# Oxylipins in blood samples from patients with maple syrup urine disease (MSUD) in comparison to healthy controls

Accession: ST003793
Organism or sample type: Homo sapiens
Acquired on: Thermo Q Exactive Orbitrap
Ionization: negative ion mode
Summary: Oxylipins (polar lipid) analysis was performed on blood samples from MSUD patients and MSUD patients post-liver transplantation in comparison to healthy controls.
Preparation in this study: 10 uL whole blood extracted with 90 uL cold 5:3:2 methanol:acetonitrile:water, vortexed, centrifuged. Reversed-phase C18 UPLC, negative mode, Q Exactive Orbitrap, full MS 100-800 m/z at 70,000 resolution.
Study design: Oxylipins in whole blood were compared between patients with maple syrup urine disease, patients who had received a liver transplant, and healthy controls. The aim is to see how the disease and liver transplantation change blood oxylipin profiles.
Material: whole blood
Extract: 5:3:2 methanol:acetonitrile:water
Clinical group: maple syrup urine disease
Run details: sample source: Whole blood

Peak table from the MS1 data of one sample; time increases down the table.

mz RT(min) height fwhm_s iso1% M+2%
141.055 1.34 5.3e4 8 - -
576.911 1.35 2.6e5 60 - -
308.916 1.35 1.2e5 49 - -
377.921 1.35 1.0e5 14 - -
463.955 1.35 7.3e4 2 - -
631.937 1.35 6.1e4 4 - -
150.946 1.35 5.6e4 6 - -
154.904 1.35 5.5e4 4 - -
479.970 1.35 5.6e4 2 - -
180.912 1.36 2.7e5 120 - -
157.097 1.36 2.1e5 38 - -
183.113 1.36 1.8e5 53 - -
216.124 1.36 1.2e5 23 - -
171.113 1.36 7.2e4 12 - -
189.007 1.36 1.0e5 17 - -
321.870 1.36 9.6e4 46 - -
524.939 1.36 6.6e4 6 - -
287.937 1.36 6.4e4 5 - -
742.069 1.36 5.9e4 5 - -
195.050 1.36 5.9e4 7 - -
310.931 1.36 5.6e4 7 - -
301.949 1.37 1.7e5 66 - -
197.129 1.37 7.2e4 13 - -
154.897 1.37 6.7e4 7 - -
184.097 1.38 1.3e5 35 - -
146.024 1.40 1.1e5 12 - -
207.124 1.40 6.7e4 12 - -
114.074 1.40 5.9e4 3 - -
203.001 1.41 2.2e5 12 - -
154.894 1.41 1.0e5 51 - -
136.892 1.41 8.8e4 34 - -
104.042 1.41 7.0e4 10 - -
361.874 1.41 6.8e4 6 - -
173.092 1.42 8.1e4 14 - -
266.151 1.42 6.5e4 15 - -
142.086 1.43 7.2e4 13 - -
348.905 1.43 2.1e5 48 - -
187.014 1.43 8.4e4 5 - -
626.888 1.43 8.3e4 43 - -
320.872 1.43 7.4e4 19 - -
181.097 1.44 2.7e5 60 - -
199.108 1.44 1.4e5 55 - -
132.065 1.44 1.3e5 52 - -
139.086 1.44 1.2e5 45 - -
122.032 1.44 1.2e5 50 - -
385.851 1.44 9.3e4 44 - -
165.040 1.44 5.4e4 6 - -
335.874 1.44 3.9e5 50 - -
192.113 1.44 1.5e5 57 - -
283.082 1.44 8.4e4 5 - -
229.119 1.44 7.9e4 18 - -
343.973 1.44 7.4e4 5 - -
239.140 1.44 7.4e4 12 - -
287.938 1.44 7.1e4 3 - -
227.140 1.44 6.3e4 7 - -
124.058 1.44 5.3e4 3 - -
164.934 1.45 1.7e5 52 - -
202.108 1.45 1.5e5 36 - -
264.940 1.46 8.2e4 19 - -
246.886 1.46 5.6e4 3 - -
102.018 1.46 5.4e4 3 - -
172.097 1.46 1.6e5 15 - -
173.117 1.46 6.4e4 4 - -
226.918 1.47 1.5e5 62 - -
186.999 1.47 8.5e4 3 - -
353.840 1.47 7.3e4 26 - -
239.060 1.47 7.3e4 20 - -
164.947 1.47 1.9e5 62 - -
146.081 1.47 1.8e5 44 - -
204.114 1.47 1.4e5 59 - -
270.146 1.47 7.8e4 4 - -
268.130 1.47 5.8e4 7 - -
122.060 1.48 7.4e4 37 - -
181.108 1.48 5.6e4 3 - -
115.014 1.48 6.4e4 2 - -
310.932 1.48 5.8e4 2 - -
170.093 1.49 2.0e5 55 - -
155.902 1.49 6.5e4 7 - -
154.897 1.49 6.3e4 4 - -
524.939 1.49 5.7e4 4 - -
184.108 1.49 7.5e4 9 - -
172.051 1.49 5.9e4 3 - -
239.115 1.50 6.6e4 2 - -
237.135 1.50 5.6e4 2 - -
280.131 1.50 5.3e4 3 - -
223.108 1.51 7.6e4 38 - -
188.884 1.51 6.5e4 4 - -
124.058 1.51 6.4e4 4 - -
143.081 1.52 2.3e5 60 - -
168.113 1.52 1.9e5 57 - -
210.124 1.52 1.1e5 53 - -
254.995 1.52 8.6e4 11 - -
140.058 1.52 8.1e4 48 - -
256.120 1.52 6.1e4 2 - -
153.946 1.52 5.7e4 4 - -
155.070 1.52 5.6e4 2 - -
156.085 1.52 9.3e4 46 - -
173.081 1.53 2.7e5 15 - -
261.029 1.53 7.2e4 4 - -
148.963 1.53 7.0e4 5 - -
196.885 1.54 2.0e5 116 - -
188.006 1.54 1.4e5 13 - -
252.099 1.54 5.9e4 6 - -
462.192 1.55 5.0e5 14 23 -
107.049 1.55 3.5e5 14 - -
199.058 1.55 1.4e5 11 - -
534.213 1.55 9.2e4 13 - -
136.963 1.55 7.0e4 15 - -
361.874 1.55 6.6e4 3 - -
140.034 1.55 6.2e4 9 - -
306.957 1.55 5.9e4 5 - -
246.886 1.55 5.4e4 3 - -
137.071 1.55 4.1e5 63 - -
232.998 1.55 8.5e4 33 - -
185.117 1.55 6.9e4 22 - -
262.131 1.55 6.7e4 5 - -
244.966 1.55 6.5e4 3 - -
111.055 1.56 2.6e5 62 - -
196.108 1.56 2.3e5 58 - -
248.115 1.56 8.0e4 20 - -
103.013 1.56 6.9e4 3 - -
198.885 1.56 6.0e4 3 - -
241.012 1.56 5.7e4 3 - -
167.082 1.56 4.5e5 61 - -
169.097 1.56 3.0e5 55 - -
193.109 1.56 1.2e5 56 - -
140.082 1.56 1.2e5 57 - -
215.103 1.56 9.9e4 41 - -
188.856 1.56 7.2e4 45 - -
147.030 1.56 7.0e4 7 - -
159.938 1.56 6.4e4 4 - -
234.099 1.56 5.7e4 2 - -
124.039 1.57 3.0e5 60 - -
189.854 1.57 8.2e4 44 - -
180.113 1.57 7.8e4 41 - -
225.099 1.57 6.5e4 4 - -
191.082 1.59 1.2e5 39 - -
119.060 1.59 1.2e5 49 - -
256.120 1.59 7.6e4 3 - -
203.057 1.59 6.1e4 3 - -
187.015 1.60 1.2e5 5 - -
223.120 1.60 9.6e4 32 - -
173.092 1.60 8.1e4 14 - -
275.152 1.60 6.8e4 4 - -
239.115 1.60 6.4e4 3 - -
153.102 1.60 4.4e5 58 - -
280.131 1.60 6.0e4 3 - -
186.999 1.61 8.2e4 4 - -
266.151 1.61 7.8e4 7 - -
173.117 1.61 7.4e4 3 - -
154.897 1.61 7.0e4 3 - -
115.014 1.61 6.1e4 5 - -
246.886 1.61 5.3e4 4 - -
112.998 1.61 9.2e4 9 - -
265.131 1.61 7.9e4 21 - -
184.062 1.61 5.9e4 4 - -
480.797 1.62 2.1e5 41 - -
193.072 1.62 2.0e5 26 - -
229.012 1.62 6.4e4 2 - -
282.146 1.62 6.2e4 5 - -
124.058 1.62 6.0e4 3 - -
241.109 1.62 5.5e4 3 - -
254.067 1.63 1.1e5 8 - -
199.882 1.63 9.3e4 43 - -
259.120 1.63 9.2e4 30 - -
223.083 1.63 8.0e4 19 - -
172.051 1.63 7.2e4 4 - -
268.130 1.63 6.2e4 3 - -
210.088 1.63 2.0e5 30 - -
171.027 1.64 1.1e5 32 - -
161.046 1.64 1.9e5 23 - -
135.066 1.64 1.2e5 31 - -
154.050 1.64 1.1e5 58 - -
102.018 1.64 6.5e4 6 - -
146.982 1.64 5.9e4 2 - -
136.893 1.65 1.0e5 20 - -
452.802 1.65 8.3e4 35 - -
356.993 1.65 7.5e4 3 - -
204.966 1.65 7.2e4 8 - -
129.029 1.65 2.2e5 62 - -
131.060 1.65 1.1e5 34 - -
163.050 1.65 9.9e4 29 - -
118.050 1.65 7.8e4 37 - -
158.924 1.65 6.9e4 4 - -
138.018 1.65 6.1e4 7 - -
115.050 1.65 5.5e4 5 - -
159.938 1.65 5.5e4 2 - -
264.964 1.65 5.4e4 2 - -
183.077 1.66 5.2e5 61 - -
141.066 1.66 4.1e5 61 - -
151.087 1.66 2.3e5 61 - -
156.077 1.66 1.3e5 55 - -
155.892 1.66 1.2e5 44 - -
232.109 1.66 8.9e4 47 - -
104.042 1.66 7.9e4 15 - -
123.038 1.66 6.4e4 8 - -
131.044 1.66 6.0e4 4 - -
147.055 1.67 1.9e5 60 - -
100.003 1.67 6.0e4 7 - -
164.046 1.67 3.5e5 27 - -
